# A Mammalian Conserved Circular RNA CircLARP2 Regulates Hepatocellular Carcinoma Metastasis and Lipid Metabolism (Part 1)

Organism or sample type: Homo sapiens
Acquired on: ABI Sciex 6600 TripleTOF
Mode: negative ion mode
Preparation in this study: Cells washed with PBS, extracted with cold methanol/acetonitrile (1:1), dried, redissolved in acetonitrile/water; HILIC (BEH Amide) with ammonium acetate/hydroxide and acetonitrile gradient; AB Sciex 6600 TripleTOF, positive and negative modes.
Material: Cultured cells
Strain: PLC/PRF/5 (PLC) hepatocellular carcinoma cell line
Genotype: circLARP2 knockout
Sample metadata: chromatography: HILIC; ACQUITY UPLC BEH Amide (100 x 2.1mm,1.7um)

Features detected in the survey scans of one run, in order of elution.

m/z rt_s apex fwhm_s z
1006.700 758 5.5e5 5 1
1769.284 758 2.3e5 4 -
906.662 758 2.1e5 6 1
768.637 758 2.1e5 6 1
281.249 758 2.0e5 8 -
928.629 758 1.8e5 5 -
810.642 758 1.1e5 10 -
806.633 759 1.1e6 9 1
1369.862 759 8.4e5 6 1
1609.229 759 4.8e5 4 1
1038.712 759 1.9e5 6 -
801.667 759 1.8e5 11 -
1146.687 759 1.7e5 4 -
1277.850 759 1.1e5 11 -
1221.823 760 3.7e5 7 1
1657.329 760 2.4e5 7 -
1100.687 760 1.9e5 5 -
820.670 760 1.6e5 4 -
1323.857 760 1.4e5 6 -
1175.822 760 1.4e5 4 -
799.603 761 2.1e5 5 -
850.654 761 1.8e5 6 -
987.637 762 9.4e5 12 1
1738.349 762 7.0e5 8 1
1750.887 762 4.1e5 3 -
613.506 762 3.1e5 8 -
1741.351 762 2.5e5 5 -
214.547 762 1.2e5 6 -
1426.187 763 4.4e5 12 1
1670.860 763 4.3e5 5 1
1699.334 765 6.7e5 6 1
1740.350 765 5.2e5 8 -
1658.341 765 3.8e5 10 -
856.647 765 3.0e5 20 -
941.639 765 2.7e5 11 -
614.511 765 2.1e5 6 -
217.755 765 2.0e5 8 -
989.641 765 1.8e5 9 -
1195.809 765 1.7e5 7 -
233.155 765 1.5e5 34 -
